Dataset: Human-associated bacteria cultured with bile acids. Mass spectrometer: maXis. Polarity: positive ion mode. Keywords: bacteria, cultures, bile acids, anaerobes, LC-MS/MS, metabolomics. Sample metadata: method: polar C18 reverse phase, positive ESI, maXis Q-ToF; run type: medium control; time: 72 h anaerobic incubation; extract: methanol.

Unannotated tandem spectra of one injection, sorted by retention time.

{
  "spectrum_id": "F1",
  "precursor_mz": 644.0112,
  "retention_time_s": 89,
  "mz": [203.103,241.109,244.158,285.201,300.120,301.115,330.113,332.088,378.042,396.232,439.193,440.181,457.207,486.226,488.194,521.192,619.714,644.013],
  "height": [78.67,49.18,76.23,46.71,59.84,53.26,54.91,47.53,48.36,68.86,63.13,70.50,100.00,52.47,86.05,61.48,61.48,98.36]
}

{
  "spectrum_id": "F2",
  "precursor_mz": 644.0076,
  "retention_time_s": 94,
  "mz": [143.120,175.124,196.070,226.121,244.168,267.115,315.201,345.145,427.188,457.204,486.212,524.261,545.225,581.285,602.021,626.273,627.301,644.010],
  "height": [12.26,7.99,9.27,11.98,14.55,8.13,8.56,9.84,8.42,38.65,10.41,8.85,8.98,8.13,13.55,8.70,10.41,100.00]
}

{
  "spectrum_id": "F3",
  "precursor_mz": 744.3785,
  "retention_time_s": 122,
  "mz": [179.121,192.105,215.141,237.122,255.137,446.204,458.201,476.219,477.220,582.331,622.044,660.340,672.334,690.343,691.351,726.383,727.373,744.377],
  "height": [16.71,17.93,30.47,27.39,14.25,30.47,25.56,30.96,18.80,20.64,17.20,61.57,21.01,100.00,25.56,35.74,20.14,67.92]
}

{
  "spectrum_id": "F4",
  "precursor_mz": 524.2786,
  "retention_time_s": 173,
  "mz": [86.095,120.083,126.053,171.150,172.152,195.111,199.144,217.135,245.117,360.691,376.683,377.185,395.154,425.210,425.710,426.212,480.256,508.239],
  "height": [3.95,5.12,3.57,56.20,4.90,4.02,18.63,4.32,7.30,3.63,36.57,22.74,4.93,100.00,43.46,16.10,3.67,14.40]
}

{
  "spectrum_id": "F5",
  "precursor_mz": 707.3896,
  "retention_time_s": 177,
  "mz": [86.095,116.072,141.100,186.124,187.131,211.141,214.120,229.153,244.131,284.124,381.689,438.231,543.307,543.815,544.315,600.834,601.338,601.834],
  "height": [16.05,27.39,10.11,100.00,9.46,12.90,24.51,14.77,10.53,11.61,12.62,14.70,29.88,16.20,9.68,24.88,17.20,13.70]
}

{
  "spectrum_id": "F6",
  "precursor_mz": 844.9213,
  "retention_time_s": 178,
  "mz": [86.096,147.077,215.140,244.129,245.136,341.183,357.214,365.219,395.199,413.207,585.284,591.326,609.350,656.320,657.325,760.388,843.342,843.418],
  "height": [9.52,11.22,12.14,54.69,10.61,23.00,6.77,11.22,6.77,6.47,6.35,8.48,14.04,23.67,11.35,5.80,8.00,100.00]
}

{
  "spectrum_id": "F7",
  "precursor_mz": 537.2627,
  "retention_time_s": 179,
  "mz": [86.096,136.075,198.115,215.140,216.125,229.155,262.110,313.153,315.170,325.169,341.154,361.176,405.207,495.236,495.739,510.245,510.747,519.261],
  "height": [29.32,34.79,44.19,29.54,100.00,28.88,73.10,84.47,28.88,31.96,30.64,92.14,43.99,95.17,79.88,33.47,53.81,36.33]
}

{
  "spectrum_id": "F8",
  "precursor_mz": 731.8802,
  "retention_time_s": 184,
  "mz": [129.101,183.150,200.144,213.086,213.123,229.148,230.114,245.079,337.224,341.180,360.189,365.217,366.221,466.280,525.779,594.324,609.339,622.292],
  "height": [15.19,10.42,11.07,15.44,28.05,10.30,100.00,13.00,13.90,11.97,14.42,18.66,10.94,10.42,10.55,11.84,23.17,11.20]
}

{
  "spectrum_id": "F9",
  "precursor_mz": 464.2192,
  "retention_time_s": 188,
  "mz": [86.096,101.082,110.072,279.139,291.110,305.124,314.164,333.658,358.143,384.669,407.184,407.679,408.178,408.677,409.181,457.232,457.721,464.218],
  "height": [12.74,3.84,8.00,4.16,3.90,3.90,4.03,7.21,7.28,5.59,4.88,100.00,68.07,17.69,5.20,5.14,3.90,32.25]
}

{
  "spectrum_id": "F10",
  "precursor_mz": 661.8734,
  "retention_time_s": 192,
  "mz": [86.096,101.071,227.105,229.153,230.115,245.113,246.119,298.175,341.109,397.245,455.260,468.326,472.294,478.304,496.314,498.310,583.323,584.313],
  "height": [6.67,4.66,6.83,3.88,3.93,100.00,8.59,4.05,3.68,15.91,4.46,5.11,6.71,3.80,11.94,4.75,16.20,7.73]
}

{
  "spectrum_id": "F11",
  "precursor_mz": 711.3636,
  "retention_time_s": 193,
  "mz": [86.095,120.081,195.111,213.123,217.082,278.152,323.170,326.210,331.168,410.209,428.213,429.216,538.271,617.318,645.332,673.331,674.355,711.371],
  "height": [24.96,26.17,15.67,14.47,17.81,14.16,15.53,13.39,19.63,14.16,100.00,25.88,14.00,15.98,14.92,15.37,15.22,13.09]
}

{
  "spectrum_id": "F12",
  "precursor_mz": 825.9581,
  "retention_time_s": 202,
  "mz": [227.103,229.120,230.114,296.197,331.160,344.181,345.184,346.191,395.266,455.267,496.311,583.324,608.346,626.352,707.410,708.411,725.420,726.417],
  "height": [25.83,7.60,17.03,8.61,11.72,100.00,15.15,8.20,10.49,8.51,11.22,33.08,11.37,15.83,29.13,9.77,62.60,15.59]
}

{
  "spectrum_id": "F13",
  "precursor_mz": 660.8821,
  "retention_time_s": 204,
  "mz": [86.096,197.130,199.108,227.102,228.107,229.119,295.184,296.198,326.174,342.183,344.182,345.186,367.272,395.265,455.267,492.315,583.325,584.326],
  "height": [8.56,22.91,15.60,50.29,5.99,15.26,7.26,34.28,7.74,12.26,100.00,20.31,10.09,15.77,14.38,6.13,33.06,15.91]
}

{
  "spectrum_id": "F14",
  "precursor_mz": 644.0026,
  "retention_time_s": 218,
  "mz": [86.098,101.072,173.129,228.105,229.123,338.148,344.181,353.695,429.896,446.812,455.265,456.266,528.270,536.808,583.338,584.331,587.678,602.024],
  "height": [52.51,34.86,36.55,27.73,47.45,25.63,100.00,25.20,26.47,26.89,59.23,32.76,24.78,36.96,81.07,63.00,32.76,50.00]
}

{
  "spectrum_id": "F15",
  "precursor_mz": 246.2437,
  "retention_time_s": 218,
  "mz": [85.102,88.074,97.966,98.058,106.088,115.053,125.030,152.940,156.891,173.045,200.051,200.147,204.896,212.072,228.047,228.235,229.235,246.246],
  "height": [3.14,7.42,4.57,3.71,5.23,3.71,3.90,3.23,4.19,3.23,3.42,4.28,4.28,8.47,3.71,12.66,8.28,100.00]
}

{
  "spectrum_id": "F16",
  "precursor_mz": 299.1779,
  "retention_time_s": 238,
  "mz": [106.065,107.069,107.967,164.990,166.998,180.034,191.066,194.905,200.950,212.237,219.135,225.005,245.068,257.124,258.997,263.035,263.110,272.068],
  "height": [100.00,11.82,4.59,4.59,6.68,7.09,5.01,7.37,6.26,6.54,7.37,6.68,5.42,4.87,4.73,5.29,4.87,4.59]
}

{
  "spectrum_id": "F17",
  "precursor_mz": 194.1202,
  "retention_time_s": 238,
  "mz": [92.899,98.061,98.987,99.003,107.049,135.044,136.044,136.931,140.954,149.069,154.071,154.999,162.070,170.976,170.997,174.959,194.122],
  "height": [4.74,10.60,3.61,3.95,24.12,100.00,6.54,3.49,5.86,4.96,4.17,3.16,3.95,3.72,5.75,6.43,6.76]
}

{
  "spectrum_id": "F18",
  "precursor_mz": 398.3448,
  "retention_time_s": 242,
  "mz": [115.961,116.986,126.059,131.000,133.974,136.921,140.065,149.013,156.932,206.963,245.936,270.961,281.184,300.969,305.205,318.903,347.169,398.342],
  "height": [18.62,6.62,8.97,15.31,7.45,6.35,6.07,8.97,8.83,5.79,6.07,5.93,6.21,6.35,6.62,10.48,6.07,100.00]
}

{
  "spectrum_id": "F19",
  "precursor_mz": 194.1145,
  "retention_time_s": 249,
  "mz": [79.057,83.049,84.961,107.028,107.049,112.922,120.078,123.089,134.928,135.043,136.046,137.051,154.077,154.946,188.920,194.115],
  "height": [7.82,7.82,7.20,4.94,83.11,8.44,9.67,8.03,12.55,100.00,9.05,7.20,10.29,8.03,8.64,7.41]
}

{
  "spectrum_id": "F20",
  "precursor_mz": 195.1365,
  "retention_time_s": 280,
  "mz": [84.960,88.972,95.084,107.048,108.051,113.962,120.955,121.066,127.089,132.930,135.045,136.046,139.979,142.126,151.933,154.079,167.144,179.080],
  "height": [12.98,5.83,6.99,38.92,13.56,7.43,13.84,6.12,7.14,8.31,100.00,21.14,6.41,6.99,8.60,5.98,7.73,6.99]
}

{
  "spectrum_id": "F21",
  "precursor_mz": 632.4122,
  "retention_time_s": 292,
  "mz": [337.253,355.264,356.267,357.272,373.274,374.279,428.269,431.277,447.242,448.247,465.253,466.256,483.264],
  "height": [5.29,100.00,30.93,3.11,27.20,6.36,4.13,6.93,16.24,4.16,23.97,4.60,4.79]
}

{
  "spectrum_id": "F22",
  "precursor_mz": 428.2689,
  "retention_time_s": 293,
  "mz": [213.164,245.156,247.169,337.253,355.264,356.267,357.269,373.276,411.221],
  "height": [4.94,3.29,3.43,3.72,100.00,25.98,3.82,4.72,5.58]
}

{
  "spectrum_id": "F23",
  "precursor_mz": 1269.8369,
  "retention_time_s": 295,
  "mz": [453.261,454.266,856.531,857.534,861.545,862.550,863.551,864.559,879.541],
  "height": [10.38,3.78,6.30,5.15,100.00,42.16,13.23,4.96,3.18]
}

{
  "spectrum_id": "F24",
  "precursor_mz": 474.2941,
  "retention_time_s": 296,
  "mz": [105.070,355.265,356.265,399.232,417.248,418.262,431.277,432.279,433.290,435.258,437.242,447.240,448.246,449.286,453.266,465.251,466.254,467.243],
  "height": [5.51,56.15,12.46,6.23,4.62,4.40,100.00,29.83,4.40,6.01,5.62,16.70,4.40,8.35,4.06,37.28,15.75,4.79]
}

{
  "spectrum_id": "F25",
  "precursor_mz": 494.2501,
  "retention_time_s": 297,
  "mz": [119.087,123.123,142.037,355.253,393.201,411.195,411.226,429.224,447.241,448.243,453.259,454.089,456.250,465.254,466.253,467.257,469.258,483.263],
  "height": [8.06,5.01,6.29,5.89,6.88,5.99,5.21,16.80,84.08,24.07,17.98,4.91,10.12,100.00,7.37,7.17,5.30,31.45]
}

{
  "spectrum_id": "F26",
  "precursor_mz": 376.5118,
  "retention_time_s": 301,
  "mz": [90.975,140.068,158.103,174.133,186.136,187.107,213.162,216.184,239.176,242.203,246.159,254.204,255.206,274.194,285.140,338.260,356.263,357.265],
  "height": [18.24,17.41,24.30,25.68,17.68,22.92,20.72,19.34,30.40,19.34,23.21,19.89,49.17,39.77,18.51,24.58,100.00,34.52]
}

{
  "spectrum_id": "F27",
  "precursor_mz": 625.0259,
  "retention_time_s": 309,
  "mz": [455.987,475.995,477.990,540.008,558.017,622.029,623.033],
  "height": [3.25,3.20,5.00,14.65,3.68,100.00,16.08]
}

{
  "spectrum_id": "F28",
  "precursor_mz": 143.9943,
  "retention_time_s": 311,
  "mz": [78.997,80.993,84.959,88.993,90.989,91.056,97.006,97.029,98.975,99.002,102.972,104.008,110.013,121.018,122.020,128.951,136.952,140.033],
  "height": [24.96,18.85,100.00,6.86,8.22,13.12,9.28,3.62,7.24,20.59,10.78,8.22,3.62,4.15,57.76,4.15,3.77,3.77]
}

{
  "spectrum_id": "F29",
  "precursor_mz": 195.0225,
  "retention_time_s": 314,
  "mz": [79.053,98.059,98.953,107.051,108.052,112.075,115.008,119.088,121.092,122.061,135.044,135.089,136.048,137.988,140.037,149.041,152.111,158.928],
  "height": [6.05,7.51,6.37,18.96,4.57,5.23,7.51,8.50,10.95,6.21,100.00,4.41,12.26,7.51,12.26,6.05,4.09,7.84]
}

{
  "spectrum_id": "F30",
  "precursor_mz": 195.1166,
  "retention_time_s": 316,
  "mz": [98.058,100.077,107.050,108.051,118.923,124.114,128.951,134.927,135.045,136.050,137.918,149.010,162.108,163.081,169.135,170.050,176.968],
  "height": [14.44,8.02,100.00,4.64,6.41,9.09,6.24,5.88,67.92,7.31,5.70,6.77,4.46,8.38,5.88,6.60,7.13]
}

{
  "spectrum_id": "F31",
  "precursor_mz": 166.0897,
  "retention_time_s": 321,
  "mz": [84.960,85.963,102.972,103.057,112.026,120.081,121.974,123.089,124.087,140.953,151.020,161.041],
  "height": [100.00,4.94,7.07,9.21,6.27,29.52,5.07,3.87,10.95,7.34,5.07,5.87]
}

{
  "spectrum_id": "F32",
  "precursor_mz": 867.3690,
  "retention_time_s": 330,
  "mz": [128.953,320.885,437.189,438.195,453.166,454.174,455.164,481.045,546.997,563.162,588.806,712.482],
  "height": [3.45,3.30,5.85,7.35,100.00,31.20,13.12,3.45,3.08,3.30,3.23,3.38]
}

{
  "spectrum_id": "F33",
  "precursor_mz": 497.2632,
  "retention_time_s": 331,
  "mz": [83.060,161.014,172.951,175.047,179.016,185.013,224.952,243.997,251.957,264.927,277.074,310.061,366.096,404.936,437.194,438.202,455.199,471.160],
  "height": [90.23,25.68,10.76,10.27,10.76,32.28,13.45,12.72,12.72,10.52,11.98,10.76,12.23,12.72,100.00,36.67,11.98,15.89]
}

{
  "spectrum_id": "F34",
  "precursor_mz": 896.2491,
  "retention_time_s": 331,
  "mz": [193.026,200.952,204.965,230.115,234.965,245.123,269.106,279.214,306.180,334.917,437.196,438.206,481.049,481.232,577.112,656.343,659.414,675.808],
  "height": [5.40,6.35,6.35,6.51,5.71,5.71,6.35,7.30,7.78,7.46,100.00,16.98,6.19,5.87,7.46,7.62,12.70,5.40]
}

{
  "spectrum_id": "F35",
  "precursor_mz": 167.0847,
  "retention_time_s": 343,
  "mz": [81.043,84.960,93.058,95.062,103.054,109.077,120.079,124.015,124.085,126.135,130.999,133.083,141.100,149.013,150.055,151.992,153.018,156.978],
  "height": [6.95,100.00,7.29,7.12,23.10,6.08,20.31,6.42,15.80,9.03,7.29,6.08,5.73,9.03,7.64,6.77,7.98,9.55]
}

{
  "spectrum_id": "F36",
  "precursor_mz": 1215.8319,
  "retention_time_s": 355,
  "mz": [431.255,437.264,823.539,824.541,825.546,829.557],
  "height": [5.98,4.32,100.00,50.34,14.16,9.26]
}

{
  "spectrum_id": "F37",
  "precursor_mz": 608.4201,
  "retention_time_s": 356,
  "mz": [339.271,357.279,358.282,403.270,412.274,431.249,432.250,449.258,467.268],
  "height": [4.21,100.00,25.61,4.61,4.95,14.54,4.32,23.05,12.37]
}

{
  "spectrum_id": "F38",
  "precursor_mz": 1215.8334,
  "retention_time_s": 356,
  "mz": [431.256,437.264,823.539,824.543,825.547,826.551,829.555],
  "height": [5.48,7.84,100.00,50.10,12.82,3.89,13.24]
}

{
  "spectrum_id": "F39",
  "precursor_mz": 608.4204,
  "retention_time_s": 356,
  "mz": [149.134,357.280,358.284,359.288,403.268,412.274,431.249,449.258,450.264,467.272,468.269],
  "height": [4.17,100.00,24.98,4.58,6.29,5.33,13.37,26.61,4.87,9.76,3.30]
}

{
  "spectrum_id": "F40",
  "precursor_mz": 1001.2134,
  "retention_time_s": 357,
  "mz": [357.280,358.287,599.419,599.912,608.421,608.922,609.423,609.925,610.925,823.535,824.547],
  "height": [14.94,3.28,4.97,4.96,100.00,70.90,34.59,16.93,3.10,8.06,3.22]
}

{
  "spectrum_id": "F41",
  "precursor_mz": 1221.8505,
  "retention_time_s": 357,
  "mz": [437.264,438.266,823.537,824.544,825.543,826.549,827.546,829.557,830.558,831.563],
  "height": [47.44,15.91,5.80,15.27,14.14,4.97,4.18,100.00,44.53,18.10]
}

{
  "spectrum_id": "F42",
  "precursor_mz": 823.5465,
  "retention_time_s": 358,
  "mz": [187.073,203.090,357.281,376.386,415.282,431.247,431.278,432.254,437.194,437.263,449.255,450.265,467.273,468.265,547.239,627.405,627.885,823.540],
  "height": [7.62,6.50,6.29,4.77,22.23,22.84,18.58,13.60,9.03,34.91,44.46,13.90,23.85,9.55,5.38,24.16,10.25,100.00]
}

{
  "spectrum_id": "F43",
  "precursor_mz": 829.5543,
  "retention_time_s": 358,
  "mz": [437.195,437.265,438.201,438.273,757.516,829.561],
  "height": [11.85,100.00,5.82,17.46,9.86,5.46]
}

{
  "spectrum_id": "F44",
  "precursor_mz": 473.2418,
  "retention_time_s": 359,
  "mz": [80.947,82.945,94.074,137.018,140.070,221.157,361.222,395.231,412.296,413.237,415.286,416.285,431.249,433.280,437.260,449.263,467.267,473.245],
  "height": [38.77,17.31,14.99,10.08,18.86,15.76,13.44,11.11,10.08,34.38,100.00,15.25,79.05,11.63,32.03,48.58,26.37,17.31]
}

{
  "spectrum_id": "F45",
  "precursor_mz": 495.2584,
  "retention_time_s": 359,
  "mz": [149.127,185.077,202.175,237.107,250.176,301.073,329.780,404.788,413.224,424.755,433.754,435.273,437.198,437.261,449.226,449.252,460.215,493.272],
  "height": [9.94,9.52,8.07,7.66,8.28,7.66,10.77,7.04,10.56,7.66,8.07,13.45,7.24,100.00,8.28,11.39,11.80,10.97]
}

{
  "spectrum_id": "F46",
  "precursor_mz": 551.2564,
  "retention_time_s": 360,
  "mz": [158.961,167.050,296.932,404.186,415.282,416.272,431.247,433.278,437.043,437.264,438.272,454.257,454.747,457.233,492.881,496.235,505.250,506.257],
  "height": [6.07,7.51,7.35,8.15,32.10,8.31,6.87,6.23,8.78,100.00,33.86,6.87,5.91,6.23,6.07,7.35,16.14,12.94]
}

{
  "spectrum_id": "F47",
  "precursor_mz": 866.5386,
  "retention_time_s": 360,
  "mz": [86.093,149.985,164.924,274.964,331.080,340.907,397.245,437.185,437.271,438.261,457.744,473.236,474.247,475.237,476.237,495.229,517.303,707.189],
  "height": [12.40,11.40,12.15,11.14,11.14,11.90,12.40,12.40,54.44,14.43,11.14,100.00,28.86,61.77,15.44,11.40,12.15,13.93]
}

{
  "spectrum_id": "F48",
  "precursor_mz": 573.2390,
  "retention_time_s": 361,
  "mz": [95.084,168.931,194.934,288.916,339.082,360.409,420.205,437.263,438.264,444.290,450.268,472.271,485.713,491.015,505.213,505.251,524.295,573.241],
  "height": [6.75,6.95,7.16,9.20,6.75,13.90,7.36,100.00,10.43,9.61,10.84,11.25,7.98,6.75,7.36,16.97,9.20,8.18]
}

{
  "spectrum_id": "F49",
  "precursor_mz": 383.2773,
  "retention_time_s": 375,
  "mz": [140.049,195.061,228.142,248.938,253.068,257.038,279.189,296.058,297.123,322.305,324.326,328.136,383.280],
  "height": [7.04,6.62,6.83,7.24,8.28,7.45,7.24,5.80,10.35,8.28,17.60,4.56,100.00]
}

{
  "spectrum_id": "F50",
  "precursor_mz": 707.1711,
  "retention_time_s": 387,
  "mz": [87.044,133.968,146.912,200.959,226.950,232.909,277.118,306.939,375.085,421.233,434.792,437.269,437.986,452.770,505.264,688.836,705.408,707.172],
  "height": [9.52,8.73,9.33,9.72,9.33,9.92,9.12,8.73,8.73,8.73,8.73,9.92,9.72,14.09,19.84,10.31,8.53,100.00]
}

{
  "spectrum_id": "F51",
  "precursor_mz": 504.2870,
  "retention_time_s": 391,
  "mz": [90.979,132.044,157.105,182.893,184.072,184.886,211.123,237.097,238.108,252.881,255.107,283.268,311.175,312.185,435.220,447.113,464.214,497.174],
  "height": [9.15,26.15,7.84,13.72,8.06,29.42,22.22,24.84,14.60,11.11,19.60,9.37,100.00,23.54,8.06,8.72,11.11,9.37]
}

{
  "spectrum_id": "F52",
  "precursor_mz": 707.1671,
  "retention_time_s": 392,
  "mz": [80.950,128.952,174.952,201.959,226.950,227.872,284.845,295.193,389.247,390.221,391.202,432.971,437.195,449.038,455.304,553.298,610.884,707.164],
  "height": [6.87,7.76,9.54,4.96,8.78,4.32,4.58,4.45,5.22,4.96,4.32,6.99,4.83,5.34,4.58,5.47,4.20,100.00]
}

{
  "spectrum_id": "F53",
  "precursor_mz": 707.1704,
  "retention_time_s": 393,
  "mz": [111.116,123.042,128.954,158.963,184.074,184.890,200.954,202.991,346.785,374.919,425.226,450.286,500.875,528.965,568.874,588.264,601.952,707.165],
  "height": [5.26,4.68,4.33,5.97,9.83,4.09,16.85,4.21,4.21,4.44,6.78,5.38,4.56,4.56,4.21,4.09,5.26,100.00]
}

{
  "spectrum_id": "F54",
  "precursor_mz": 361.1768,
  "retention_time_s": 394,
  "mz": [90.977,115.086,133.051,136.120,146.105,158.964,161.125,179.169,185.057,203.180,220.168,226.954,236.173,254.249,258.151,359.291,359.376],
  "height": [100.00,11.29,7.22,8.80,9.70,23.25,7.22,8.35,9.93,9.03,8.35,16.03,8.80,5.42,6.09,10.38,11.51]
}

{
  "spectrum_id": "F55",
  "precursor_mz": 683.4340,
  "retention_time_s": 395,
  "mz": [84.045,119.084,158.963,177.126,191.032,206.891,216.925,223.066,226.953,299.845,333.188,355.272,357.073,359.025,361.296,431.095,515.266,683.436],
  "height": [3.83,6.11,5.38,3.46,3.83,3.92,3.83,10.03,3.92,4.92,5.47,6.65,5.01,4.01,4.19,3.56,4.65,100.00]
}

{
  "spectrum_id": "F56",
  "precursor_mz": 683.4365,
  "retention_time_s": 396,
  "mz": [129.052,155.069,226.945,229.021,267.266,282.827,285.007,288.162,299.062,340.993,353.228,355.059,356.073,390.831,392.826,430.912,680.403,683.430],
  "height": [2.70,2.55,4.82,2.77,3.55,4.12,2.63,3.34,4.54,2.77,2.77,3.41,3.48,2.70,3.20,4.12,3.55,100.00]
}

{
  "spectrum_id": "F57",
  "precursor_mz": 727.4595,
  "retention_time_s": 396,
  "mz": [101.061,184.887,200.951,223.067,249.903,252.878,310.849,320.864,347.789,349.238,433.231,448.202,459.185,501.208,582.895,682.460,725.461,727.450],
  "height": [8.28,8.70,7.87,8.49,8.70,7.66,13.87,17.19,8.91,9.52,10.77,8.49,7.87,7.66,8.91,7.45,10.14,100.00]
}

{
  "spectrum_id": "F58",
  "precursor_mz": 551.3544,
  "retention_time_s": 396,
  "mz": [80.949,167.108,177.049,184.892,205.089,206.132,208.085,210.183,243.115,251.160,318.173,345.245,381.201,452.212,465.129,465.256,548.845,551.353],
  "height": [3.30,3.82,3.65,4.60,4.77,5.73,3.73,4.95,4.17,3.38,3.30,3.21,3.82,4.43,3.91,5.12,4.51,100.00]
}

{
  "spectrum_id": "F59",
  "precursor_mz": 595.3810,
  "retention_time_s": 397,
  "mz": [90.976,123.045,137.095,158.969,184.889,252.876,253.878,305.145,312.328,322.981,323.228,395.275,420.340,511.264,592.324,592.389,593.340,595.384],
  "height": [3.15,4.66,3.51,3.08,3.37,11.10,6.02,3.58,3.87,3.30,4.37,3.37,3.01,3.01,4.30,4.37,3.30,100.00]
}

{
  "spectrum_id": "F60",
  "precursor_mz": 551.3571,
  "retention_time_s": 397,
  "mz": [87.042,127.035,147.116,200.965,202.121,210.071,259.111,280.895,303.132,351.208,393.211,437.264,465.254,493.223,506.258,548.495,549.429,551.358],
  "height": [4.21,4.67,4.90,5.35,3.64,5.81,3.64,3.99,4.90,4.10,3.76,3.87,6.15,5.12,4.78,6.15,4.44,100.00]
}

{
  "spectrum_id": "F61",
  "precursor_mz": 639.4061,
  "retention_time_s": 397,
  "mz": [83.047,128.954,141.089,145.904,161.012,189.070,200.952,226.954,228.012,242.894,275.131,311.309,312.302,439.226,553.287,614.896,637.401,639.408],
  "height": [7.16,10.13,5.68,5.93,5.68,6.30,11.48,4.94,5.93,4.94,6.05,5.68,6.30,6.42,9.63,8.89,9.38,100.00]
}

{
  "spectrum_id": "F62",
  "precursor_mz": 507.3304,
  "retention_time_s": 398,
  "mz": [106.966,141.053,184.888,211.188,252.874,289.071,308.104,317.166,319.181,321.189,330.275,346.795,381.175,411.094,421.210,486.165,504.367,507.327],
  "height": [9.13,8.03,5.67,7.09,5.20,6.62,5.98,5.20,6.77,9.61,5.20,6.30,8.66,5.36,4.88,5.20,8.19,100.00]
}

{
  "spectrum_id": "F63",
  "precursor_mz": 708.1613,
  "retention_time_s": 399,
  "mz": [83.059,90.977,128.954,184.075,200.950,226.958,242.936,304.896,319.262,352.844,368.886,388.849,414.775,607.300,649.245,701.475,705.731,706.424],
  "height": [48.10,84.78,100.00,62.02,67.08,32.89,43.01,43.01,58.22,45.54,44.29,45.54,39.23,43.01,36.70,50.61,37.95,58.22]
}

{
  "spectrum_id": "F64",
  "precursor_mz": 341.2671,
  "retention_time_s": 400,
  "mz": [83.084,93.070,98.072,107.086,112.082,114.094,115.133,124.122,126.097,139.109,149.132,233.222,241.280,301.136,302.214,310.156,339.349,341.265],
  "height": [7.48,8.76,11.32,9.40,14.95,7.69,9.40,8.12,9.40,11.54,18.37,8.33,7.26,8.33,7.90,13.46,8.54,100.00]
}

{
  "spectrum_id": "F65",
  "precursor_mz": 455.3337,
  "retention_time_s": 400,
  "mz": [157.126,157.161,164.929,182.916,184.888,185.890,212.130,225.146,256.263,259.071,321.029,329.191,392.076,425.120,436.458,439.202,453.289,455.334],
  "height": [5.76,2.54,2.79,3.64,16.60,2.71,3.30,3.89,3.39,3.22,2.71,2.71,2.46,4.06,2.71,3.39,2.71,100.00]
}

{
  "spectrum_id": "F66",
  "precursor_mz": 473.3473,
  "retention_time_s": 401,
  "mz": [90.976,121.098,200.953,227.191,284.814,284.877,293.037,301.173,307.134,421.160,438.266,473.348],
  "height": [8.13,6.81,7.91,7.25,9.89,7.25,7.03,8.57,7.91,10.55,4.61,100.00]
}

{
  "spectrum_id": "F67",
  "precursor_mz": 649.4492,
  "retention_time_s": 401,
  "mz": [115.073,200.949,273.151,280.193,302.027,310.827,310.919,311.251,317.853,380.267,385.303,477.905,510.347,548.231,612.347,631.400,647.415,649.450],
  "height": [4.09,3.90,5.07,3.70,4.68,6.43,4.78,3.99,4.39,4.48,5.65,3.99,5.07,4.48,4.48,3.61,3.90,100.00]
}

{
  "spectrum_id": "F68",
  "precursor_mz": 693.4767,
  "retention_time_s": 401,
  "mz": [164.917,200.949,216.919,218.919,226.956,237.135,242.854,253.879,281.055,306.218,350.815,351.882,370.940,389.215,407.248,655.345,679.270,693.476],
  "height": [5.19,7.73,11.42,14.54,6.11,5.88,4.84,5.77,4.84,6.11,6.92,5.08,5.54,5.42,6.81,6.23,5.42,100.00]
}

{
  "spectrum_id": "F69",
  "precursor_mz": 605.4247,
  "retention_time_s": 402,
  "mz": [162.056,197.087,200.952,218.004,224.907,291.192,294.868,295.104,304.021,336.928,352.833,368.898,401.278,404.946,405.083,435.213,534.011,605.422],
  "height": [6.70,6.03,88.09,7.87,5.86,8.37,6.70,8.37,8.04,5.69,8.37,5.86,7.04,6.03,7.70,5.86,8.54,100.00]
}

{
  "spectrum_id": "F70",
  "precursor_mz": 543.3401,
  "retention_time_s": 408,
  "mz": [200.952,232.133,252.881,256.260,272.971,320.864,407.241,408.244,409.257,476.296,477.299,487.273,488.286,540.531,541.543,543.337],
  "height": [11.49,3.93,3.56,5.40,3.05,3.16,100.00,23.93,3.93,19.89,11.45,4.48,4.37,3.96,4.81,48.44]
}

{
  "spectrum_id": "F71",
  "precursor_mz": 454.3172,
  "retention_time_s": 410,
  "mz": [107.047,149.099,159.083,176.109,177.107,178.126,179.129,184.888,201.160,202.086,204.098,206.078,222.112,248.094,250.106,251.108,252.114,390.306],
  "height": [9.85,47.97,15.42,36.62,17.13,31.69,14.56,100.00,10.71,16.92,22.69,47.53,34.47,19.48,56.98,16.27,11.99,10.28]
}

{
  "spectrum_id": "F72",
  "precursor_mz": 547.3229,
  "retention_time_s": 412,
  "mz": [87.062,168.069,184.890,226.954,227.202,251.103,252.107,252.881,253.124,265.086,265.145,269.113,279.103,307.099,324.934,325.181,437.266,545.400],
  "height": [29.41,30.59,42.35,34.12,33.53,78.26,37.06,36.47,32.94,44.71,32.35,99.44,42.35,68.24,35.29,30.00,50.59,100.00]
}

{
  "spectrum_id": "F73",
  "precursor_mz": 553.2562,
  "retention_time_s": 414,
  "mz": [83.061,153.058,158.961,184.891,211.032,242.852,300.347,382.261,385.050,415.288,419.189,461.210,488.301,511.557,517.850,550.628,551.633,553.256],
  "height": [3.39,1.76,2.08,2.75,1.41,1.41,1.47,1.50,1.44,1.53,5.37,1.53,2.43,1.60,1.60,29.69,20.19,100.00]
}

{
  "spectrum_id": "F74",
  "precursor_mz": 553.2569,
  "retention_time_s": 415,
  "mz": [90.976,106.948,173.088,184.888,226.951,296.333,298.343,352.804,353.262,386.040,396.240,407.249,419.185,550.344,550.622,551.342,551.632,553.258],
  "height": [4.84,2.75,3.47,3.99,5.95,3.60,5.36,3.73,3.34,2.75,3.08,3.40,10.93,3.40,48.83,6.94,29.71,100.00]
}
